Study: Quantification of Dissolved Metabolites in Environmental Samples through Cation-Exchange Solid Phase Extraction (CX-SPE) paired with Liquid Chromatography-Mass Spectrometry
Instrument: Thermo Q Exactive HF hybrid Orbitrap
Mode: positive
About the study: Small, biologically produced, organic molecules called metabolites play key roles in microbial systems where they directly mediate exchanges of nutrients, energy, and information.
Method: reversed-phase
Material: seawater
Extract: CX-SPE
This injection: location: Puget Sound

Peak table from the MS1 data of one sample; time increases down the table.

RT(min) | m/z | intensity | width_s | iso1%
0.62 | 177.055 | 2.3e5 | 2 | -
0.62 | 178.991 | 1.9e5 | 1 | -
0.62 | 128.107 | 1.8e5 | 1 | -
0.62 | 223.097 | 1.6e5 | 1 | -
0.62 | 228.232 | 1.3e5 | 3 | -
0.63 | 215.087 | 4.6e5 | 2 | -
0.63 | 131.534 | 2.9e5 | 1 | -
0.63 | 210.058 | 2.6e5 | 2 | -
0.63 | 194.118 | 1.6e5 | 5 | -
0.63 | 186.185 | 1.5e5 | 2 | -
0.63 | 184.986 | 3.3e5 | 1 | -
0.63 | 176.972 | 2.7e5 | 1 | -
0.63 | 111.985 | 2.1e5 | 1 | -
0.63 | 195.088 | 1.6e5 | 2 | -
0.63 | 91.055 | 1.5e5 | 3 | -
0.63 | 235.000 | 8.9e4 | 1 | -
0.64 | 306.852 | 4.1e5 | 1 | -
0.64 | 232.908 | 2.5e5 | 2 | -
0.64 | 336.944 | 2.1e5 | 1 | -
0.64 | 364.811 | 2.0e5 | 2 | -
0.64 | 300.895 | 1.2e5 | 1 | -
0.64 | 215.988 | 1.0e5 | 2 | -
0.64 | 292.864 | 9.9e4 | 1 | -
0.64 | 205.947 | 9.8e4 | 1 | -
0.64 | 191.994 | 8.6e4 | 2 | -
0.65 | 296.935 | 4.4e5 | 2 | -
0.65 | 398.752 | 4.0e5 | 2 | -
0.65 | 141.955 | 3.8e5 | 2 | -
0.65 | 456.711 | 3.8e5 | 2 | -
0.65 | 290.867 | 3.0e5 | 2 | -
0.65 | 400.749 | 2.2e5 | 1 | -
0.65 | 514.670 | 1.9e5 | 2 | -
0.65 | 447.347 | 1.8e5 | 2 | -
0.65 | 342.791 | 1.7e5 | 1 | -
0.65 | 348.825 | 1.7e5 | 2 | -
0.65 | 168.954 | 1.6e5 | 3 | -
0.65 | 235.958 | 1.4e5 | 2 | -
0.65 | 298.932 | 1.4e5 | 1 | -
0.65 | 214.960 | 1.2e5 | 2 | -
0.65 | 180.894 | 1.2e5 | 2 | -
0.65 | 406.784 | 1.2e5 | 1 | -
0.65 | 284.832 | 1.2e5 | 1 | -
0.65 | 318.821 | 7.9e4 | 1 | -
0.65 | 222.889 | 4.5e5 | 2 | -
0.65 | 186.965 | 4.5e5 | 2 | -
0.65 | 354.894 | 3.0e5 | 3 | -
0.65 | 332.840 | 2.8e5 | 2 | -
0.65 | 280.847 | 2.7e5 | 2 | -
0.65 | 396.755 | 2.7e5 | 2 | -
0.65 | 458.708 | 2.2e5 | 2 | -
0.65 | 454.714 | 2.2e5 | 2 | -
0.65 | 199.913 | 2.2e5 | 2 | -
0.65 | 282.844 | 2.1e5 | 1 | -
0.65 | 390.799 | 2.0e5 | 2 | -
0.65 | 412.853 | 1.9e5 | 2 | -
0.65 | 356.891 | 1.8e5 | 2 | -
0.65 | 340.803 | 1.7e5 | 1 | -
0.65 | 241.971 | 1.7e5 | 3 | -
0.65 | 275.991 | 1.7e5 | 2 | -
0.65 | 257.872 | 1.6e5 | 1 | -
0.65 | 402.825 | 1.6e5 | 2 | -
0.65 | 268.847 | 1.6e5 | 2 | -
0.65 | 338.806 | 1.5e5 | 1 | -
0.65 | 440.726 | 1.4e5 | 2 | -
0.65 | 414.850 | 1.4e5 | 1 | -
0.65 | 470.812 | 1.4e5 | 2 | -
0.65 | 572.628 | 1.3e5 | 1 | -
0.65 | 516.667 | 1.3e5 | 2 | -
0.65 | 224.886 | 1.3e5 | 2 | -
0.65 | 442.723 | 1.2e5 | 2 | -
0.65 | 574.625 | 1.1e5 | 1 | -
0.65 | 260.862 | 1.1e5 | 1 | -
0.65 | 244.924 | 1.1e5 | 2 | -
0.65 | 148.926 | 1.1e5 | 2 | -
0.65 | 398.761 | 1.1e5 | 1 | -
0.65 | 512.673 | 1.1e5 | 1 | -
0.65 | 394.793 | 1.0e5 | 1 | -
0.65 | 376.780 | 1.0e5 | 1 | -
0.65 | 325.897 | 1.0e5 | 2 | -
0.65 | 460.783 | 8.7e4 | 1 | -
0.65 | 304.879 | 7.9e4 | 1 | -
0.66 | 266.850 | 4.7e5 | 2 | -
0.66 | 318.774 | 4.3e5 | 2 | -
0.66 | 324.808 | 3.9e5 | 2 | -
0.66 | 260.815 | 3.7e5 | 2 | -
0.66 | 492.650 | 3.5e5 | 2 | -
0.66 | 382.767 | 3.4e5 | 2 | -
0.66 | 322.811 | 3.3e5 | 2 | -
0.66 | 359.838 | 3.2e5 | 2 | -
0.66 | 548.611 | 3.1e5 | 2 | -
0.66 | 392.796 | 2.5e5 | 2 | -
0.66 | 550.609 | 2.5e5 | 2 | -
0.66 | 546.614 | 2.5e5 | 2 | -
0.66 | 136.062 | 2.3e5 | 5 | -
0.66 | 334.837 | 2.2e5 | 2 | -
0.66 | 96.922 | 2.2e5 | 3 | -
0.66 | 384.764 | 2.1e5 | 2 | -
0.66 | 380.770 | 1.9e5 | 2 | -
0.66 | 486.659 | 1.9e5 | 2 | -
0.66 | 400.828 | 1.9e5 | 2 | -
0.66 | 436.688 | 1.8e5 | 1 | -
0.66 | 326.805 | 1.8e5 | 2 | -
0.66 | 344.866 | 1.8e5 | 3 | -
0.66 | 606.570 | 1.6e5 | 2 | -
0.66 | 494.647 | 1.6e5 | 1 | -
0.66 | 475.756 | 1.5e5 | 2 | -
0.66 | 243.921 | 1.5e5 | 2 | -
0.66 | 410.856 | 1.5e5 | 2 | -
0.66 | 272.795 | 1.4e5 | 1 | -
0.66 | 378.729 | 1.4e5 | 1 | -
0.66 | 782.443 | 1.3e5 | 1 | -
0.66 | 777.488 | 1.2e5 | 1 | -
0.66 | 477.752 | 1.2e5 | 2 | -
0.66 | 225.976 | 1.1e5 | 2 | -
0.66 | 784.440 | 1.1e5 | 1 | -
0.66 | 161.983 | 1.1e5 | 2 | -
0.66 | 472.808 | 1.1e5 | 1 | -
0.66 | 361.835 | 1.1e5 | 2 | -
0.66 | 270.798 | 9.9e4 | 2 | -
0.66 | 330.754 | 9.0e4 | 1 | -
0.66 | 544.618 | 8.6e4 | 1 | -
0.66 | 388.712 | 7.2e4 | 1 | -
0.66 | 390.709 | 7.0e4 | 1 | -
0.66 | 264.890 | 3.5e5 | 2 | -
0.66 | 274.881 | 3.5e5 | 3 | -
0.66 | 301.879 | 3.3e5 | 2 | 33
0.66 | 357.841 | 3.3e5 | 2 | -
0.66 | 276.879 | 2.4e5 | 2 | -
0.66 | 417.797 | 2.0e5 | 2 | -
0.66 | 308.763 | 1.9e5 | 2 | -
0.66 | 415.800 | 1.8e5 | 2 | -
0.66 | 322.848 | 1.7e5 | 2 | -
0.66 | 106.050 | 1.7e5 | 6 | -
0.66 | 608.567 | 1.7e5 | 1 | -
0.66 | 128.019 | 1.6e5 | 2 | -
0.66 | 250.804 | 1.6e5 | 1 | -
0.66 | 210.888 | 1.6e5 | 2 | -
0.66 | 252.046 | 1.5e5 | 3 | -
0.66 | 185.961 | 1.4e5 | 2 | -
0.66 | 336.852 | 1.3e5 | 2 | -
0.66 | 192.845 | 1.3e5 | 2 | -
0.66 | 488.745 | 1.2e5 | 2 | -
0.66 | 324.846 | 1.1e5 | 1 | -
0.66 | 552.606 | 1.1e5 | 1 | -
0.66 | 248.807 | 1.1e5 | 2 | -
0.66 | 266.887 | 1.1e5 | 1 | -
0.66 | 394.810 | 1.1e5 | 1 | -
0.66 | 419.794 | 1.1e5 | 2 | -
0.66 | 604.573 | 1.0e5 | 1 | -
0.66 | 231.875 | 1.0e5 | 2 | -
0.66 | 380.807 | 1.0e5 | 1 | -
0.66 | 382.804 | 9.7e4 | 1 | -
0.66 | 780.446 | 9.7e4 | 1 | -
0.66 | 263.953 | 9.0e4 | 2 | -
0.66 | 211.960 | 7.9e4 | 2 | -
0.66 | 180.952 | 7.0e4 | 2 | -
0.67 | 150.014 | 4.1e5 | 2 | -
0.67 | 342.869 | 3.0e5 | 3 | -
0.67 | 352.909 | 2.7e5 | 1 | -
0.67 | 133.097 | 2.6e5 | 1 | -
0.67 | 274.932 | 2.6e5 | 1 | -
0.67 | 152.092 | 2.5e5 | 2 | -
0.67 | 551.022 | 2.1e5 | 1 | -
0.67 | 495.061 | 2.1e5 | 1 | -
0.67 | 231.970 | 1.6e5 | 2 | -
0.67 | 200.877 | 1.4e5 | 1 | -
0.67 | 309.911 | 1.4e5 | 2 | -
0.67 | 197.981 | 1.3e5 | 3 | -
0.67 | 268.864 | 1.3e5 | 1 | -
0.67 | 418.799 | 1.2e5 | 2 | -
0.67 | 190.848 | 1.1e5 | 2 | -
0.67 | 150.932 | 1.1e5 | 2 | -
0.67 | 155.043 | 1.1e5 | 3 | -
0.67 | 199.997 | 7.4e4 | 1 | -
0.67 | 352.898 | 4.1e5 | 2 | -
0.67 | 437.102 | 3.6e5 | 2 | -
0.67 | 493.063 | 3.3e5 | 1 | -
0.67 | 120.003 | 3.2e5 | 2 | -
0.67 | 284.910 | 3.0e5 | 2 | -
0.67 | 394.821 | 3.0e5 | 1 | -
0.67 | 482.827 | 2.9e5 | 1 | -
0.67 | 338.859 | 2.9e5 | 1 | -
0.67 | 354.872 | 2.8e5 | 2 | -
0.67 | 426.831 | 2.7e5 | 1 | -
0.67 | 148.935 | 2.6e5 | 3 | -
0.67 | 472.798 | 2.5e5 | 1 | -
0.67 | 404.849 | 2.4e5 | 1 | -
0.67 | 474.806 | 2.2e5 | 1 | -
0.67 | 126.896 | 2.2e5 | 2 | -
0.67 | 124.898 | 2.0e5 | 2 | -
0.67 | 504.809 | 2.0e5 | 1 | -
0.67 | 152.947 | 1.9e5 | 2 | -
0.67 | 210.906 | 1.7e5 | 2 | -
0.67 | 366.865 | 1.7e5 | 1 | -
0.67 | 280.907 | 1.6e5 | 1 | -
0.67 | 178.009 | 1.6e5 | 2 | -
0.67 | 434.101 | 1.5e5 | 1 | -
0.67 | 428.828 | 1.4e5 | 2 | -
0.67 | 286.907 | 1.3e5 | 2 | -
0.67 | 177.025 | 1.1e5 | 3 | -
0.67 | 213.110 | 1.1e5 | 4 | -
0.67 | 199.991 | 1.1e5 | 2 | -
0.67 | 168.016 | 9.6e4 | 2 | -
0.67 | 532.765 | 9.2e4 | 2 | -
0.67 | 236.940 | 8.1e4 | 2 | -
0.67 | 245.020 | 7.2e4 | 1 | -
0.68 | 338.870 | 4.4e5 | 2 | -
0.68 | 169.058 | 4.3e5 | 2 | -
0.68 | 416.847 | 4.3e5 | 2 | -
0.68 | 140.068 | 4.2e5 | 2 | -
0.68 | 203.053 | 4.0e5 | 2 | -
0.68 | 279.903 | 3.8e5 | 2 | -
0.68 | 414.878 | 3.3e5 | 1 | -
0.68 | 484.835 | 3.1e5 | 1 | -
0.68 | 193.974 | 3.0e5 | 2 | -
0.68 | 280.900 | 2.9e5 | 1 | -
0.68 | 436.860 | 2.7e5 | 2 | -
0.68 | 250.051 | 2.6e5 | 2 | -
0.68 | 492.856 | 2.5e5 | 1 | -
0.68 | 202.069 | 2.4e5 | 1 | -
0.68 | 171.099 | 2.4e5 | 4 | -
0.68 | 219.936 | 2.3e5 | 2 | -
0.68 | 154.059 | 2.3e5 | 2 | -
0.68 | 240.918 | 2.2e5 | 2 | -
0.68 | 513.121 | 2.2e5 | 2 | -
0.68 | 393.120 | 2.1e5 | 3 | -
0.68 | 514.838 | 1.8e5 | 1 | -
0.68 | 164.029 | 1.8e5 | 2 | -
0.68 | 368.873 | 1.8e5 | 1 | -
0.68 | 267.002 | 1.6e5 | 2 | -
0.68 | 205.068 | 1.6e5 | 1 | -
0.68 | 286.924 | 1.6e5 | 2 | -
0.68 | 319.940 | 1.4e5 | 2 | -
0.68 | 413.266 | 1.3e5 | 4 | -
0.68 | 444.130 | 1.3e5 | 2 | -
0.68 | 375.139 | 1.2e5 | 3 | -
0.68 | 232.897 | 1.2e5 | 2 | -
0.68 | 304.059 | 1.1e5 | 3 | -
0.68 | 170.958 | 1.0e5 | 1 | -
0.68 | 127.048 | 9.5e4 | 1 | -
0.68 | 321.934 | 9.0e4 | 1 | -
0.68 | 363.881 | 4.6e5 | 1 | -
0.68 | 301.900 | 4.4e5 | 1 | -
0.68 | 225.881 | 4.2e5 | 1 | -
0.68 | 201.038 | 4.1e5 | 4 | -
0.68 | 167.923 | 3.9e5 | 1 | -
0.68 | 520.082 | 3.8e5 | 1 | -
0.68 | 178.059 | 3.5e5 | 2 | -
0.68 | 269.957 | 3.3e5 | 1 | -
0.68 | 453.850 | 3.2e5 | 1 | -
0.68 | 379.150 | 2.9e5 | 2 | -
0.68 | 198.085 | 2.4e5 | 1 | -
0.68 | 303.914 | 1.9e5 | 2 | -
0.68 | 365.106 | 1.8e5 | 2 | -
0.68 | 499.818 | 1.8e5 | 2 | -
0.68 | 242.926 | 1.7e5 | 2 | -
0.68 | 430.914 | 1.7e5 | 1 | -
0.68 | 191.040 | 1.5e5 | 3 | -
0.68 | 223.960 | 1.5e5 | 2 | -
0.68 | 291.909 | 1.4e5 | 2 | -
0.68 | 168.075 | 1.3e5 | 2 | -
0.68 | 214.006 | 1.0e5 | 2 | -
0.69 | 403.868 | 4.5e5 | 1 | -
0.69 | 379.917 | 4.4e5 | 1 | -
0.69 | 448.859 | 4.1e5 | 1 | -
0.69 | 353.920 | 3.8e5 | 2 | -
0.69 | 268.943 | 3.8e5 | 2 | -
0.69 | 123.085 | 3.5e5 | 1 | -
0.69 | 258.989 | 3.4e5 | 2 | -
0.69 | 305.912 | 2.8e5 | 2 | -
0.69 | 237.925 | 2.6e5 | 2 | -
0.69 | 530.111 | 2.6e5 | 2 | -
0.69 | 605.060 | 2.5e5 | 2 | -
0.69 | 509.847 | 2.5e5 | 2 | -
0.69 | 163.993 | 1.3e5 | 2 | -
0.69 | 192.024 | 1.1e5 | 2 | -
0.69 | 224.113 | 1.0e5 | 2 | -
0.69 | 164.092 | 4.6e5 | 3 | -
0.69 | 148.994 | 4.6e5 | 2 | -
0.69 | 388.915 | 4.2e5 | 1 | -
0.69 | 121.966 | 4.1e5 | 2 | -
0.69 | 303.938 | 4.1e5 | 2 | -
0.69 | 498.875 | 4.0e5 | 1 | -
0.69 | 648.772 | 3.4e5 | 1 | -
0.69 | 473.893 | 3.2e5 | 1 | -
0.69 | 182.093 | 2.8e5 | 1 | -
0.69 | 438.898 | 2.8e5 | 2 | -
0.69 | 233.971 | 2.7e5 | 1 | -
0.69 | 762.765 | 2.3e5 | 1 | -
0.69 | 436.833 | 2.1e5 | 1 | -
0.69 | 322.902 | 2.1e5 | 1 | -
0.69 | 103.956 | 1.8e5 | 1 | -
0.69 | 775.015 | 1.8e5 | 2 | -
0.69 | 141.047 | 1.7e5 | 3 | -
0.69 | 254.915 | 1.7e5 | 2 | -
0.69 | 298.984 | 1.6e5 | 2 | -
0.69 | 351.855 | 1.6e5 | 1 | -
0.69 | 109.971 | 1.6e5 | 1 | -
0.69 | 376.887 | 1.4e5 | 2 | -
0.69 | 94.042 | 1.4e5 | 2 | -
0.69 | 438.830 | 1.3e5 | 2 | -
0.69 | 194.949 | 1.1e5 | 1 | -
0.69 | 608.854 | 1.1e5 | 1 | -
0.70 | 633.807 | 4.5e5 | 1 | -
0.70 | 208.918 | 4.1e5 | 2 | -
0.70 | 611.816 | 3.8e5 | 2 | -
0.70 | 196.061 | 3.6e5 | 6 | -
0.70 | 589.809 | 3.4e5 | 2 | -
0.70 | 151.062 | 3.3e5 | 3 | -
0.70 | 279.926 | 3.3e5 | 1 | -
0.70 | 213.036 | 3.2e5 | 3 | -
0.70 | 150.093 | 2.9e5 | 1 | -
0.70 | 343.966 | 2.8e5 | 2 | -
0.70 | 887.012 | 2.8e5 | 1 | -
0.70 | 449.882 | 2.8e5 | 1 | -
0.70 | 534.860 | 2.6e5 | 1 | -
0.70 | 198.124 | 2.3e5 | 2 | -
0.70 | 428.944 | 2.3e5 | 1 | -
0.70 | 363.897 | 2.3e5 | 1 | -
0.70 | 339.893 | 2.3e5 | 2 | -
0.70 | 690.038 | 2.0e5 | 2 | -
0.70 | 448.874 | 1.9e5 | 1 | -
0.70 | 318.949 | 1.8e5 | 1 | -
0.70 | 210.964 | 1.7e5 | 2 | -
0.70 | 346.926 | 1.7e5 | 2 | -
0.70 | 584.796 | 1.4e5 | 2 | -
0.70 | 298.014 | 1.4e5 | 1 | -
0.70 | 246.156 | 1.4e5 | 2 | -
0.70 | 382.991 | 9.2e4 | 1 | -
0.70 | 119.082 | 9.2e4 | 2 | -
0.70 | 196.108 | 4.7e5 | 2 | -
0.70 | 397.909 | 4.0e5 | 2 | -
0.70 | 445.947 | 3.2e5 | 2 | -
0.70 | 546.098 | 2.8e5 | 2 | -
0.70 | 530.925 | 2.0e5 | 1 | -
0.70 | 374.893 | 1.7e5 | 2 | -
0.70 | 182.970 | 1.4e5 | 2 | -
0.70 | 222.976 | 1.1e5 | 2 | -
0.70 | 604.055 | 8.8e4 | 1 | -
0.70 | 289.916 | 8.6e4 | 2 | -
0.71 | 271.905 | 4.5e5 | 2 | -
0.71 | 312.932 | 4.5e5 | 2 | -
0.71 | 166.053 | 3.5e5 | 2 | -
0.71 | 497.095 | 1.2e5 | 1 | -
0.71 | 125.105 | 9.5e4 | 3 | -
0.71 | 361.953 | 4.2e5 | 1 | -
0.71 | 152.046 | 3.5e5 | 3 | -
0.71 | 227.954 | 3.2e5 | 4 | -
0.71 | 289.971 | 2.7e5 | 2 | -
0.71 | 240.096 | 1.4e5 | 2 | -
0.71 | 370.184 | 8.9e4 | 2 | -
0.72 | 120.066 | 3.9e5 | 3 | -
0.72 | 145.097 | 3.5e5 | 2 | -
0.72 | 337.153 | 3.4e5 | 3 | -
0.72 | 456.107 | 3.4e5 | 3 | -
0.72 | 270.922 | 3.0e5 | 2 | -
0.72 | 375.038 | 2.9e5 | 2 | -
0.72 | 355.900 | 2.3e5 | 2 | -
0.72 | 333.129 | 2.2e5 | 2 | -
0.72 | 374.195 | 2.1e5 | 2 | -
0.72 | 177.087 | 2.0e5 | 3 | -
0.72 | 182.048 | 1.9e5 | 2 | -
0.72 | 207.049 | 1.6e5 | 2 | -
0.72 | 268.981 | 1.6e5 | 2 | -
0.72 | 160.108 | 1.5e5 | 2 | -
0.72 | 541.084 | 1.5e5 | 2 | -
0.72 | 176.067 | 1.4e5 | 3 | -
0.72 | 221.113 | 1.3e5 | 2 | -
0.72 | 267.988 | 1.2e5 | 3 | -
0.72 | 163.071 | 1.1e5 | 4 | -
0.72 | 175.071 | 4.1e5 | 2 | -
0.72 | 128.071 | 4.0e5 | 3 | -
0.72 | 203.103 | 3.9e5 | 5 | -
0.72 | 191.103 | 3.3e5 | 2 | -
0.72 | 248.124 | 3.2e5 | 3 | -
0.72 | 95.025 | 3.2e5 | 4 | -
0.72 | 133.061 | 3.0e5 | 3 | -
0.72 | 236.939 | 2.6e5 | 2 | -
0.72 | 174.076 | 2.4e5 | 4 | -
0.72 | 100.051 | 2.1e5 | 3 | -
0.72 | 217.082 | 2.0e5 | 4 | -
0.72 | 238.086 | 1.9e5 | 4 | -
0.72 | 95.019 | 1.9e5 | 12 | -
0.72 | 192.087 | 1.9e5 | 4 | -
0.72 | 194.102 | 1.8e5 | 2 | -
0.72 | 131.045 | 1.8e5 | 4 | -
0.72 | 179.012 | 1.7e5 | 3 | -
0.72 | 540.101 | 1.7e5 | 2 | -
0.72 | 222.999 | 1.7e5 | 2 | -
0.72 | 262.104 | 1.6e5 | 3 | -
0.72 | 168.025 | 1.5e5 | 5 | -
0.72 | 439.116 | 1.5e5 | 2 | -
0.72 | 136.047 | 1.4e5 | 2 | -
0.72 | 262.146 | 1.4e5 | 2 | -
0.72 | 248.113 | 1.4e5 | 5 | -
0.72 | 201.976 | 1.2e5 | 3 | -
0.72 | 228.105 | 9.9e4 | 3 | -
0.72 | 142.050 | 9.0e4 | 1 | -
0.72 | 120.102 | 7.3e4 | 2 | -
0.73 | 201.087 | 4.5e5 | 4 | -
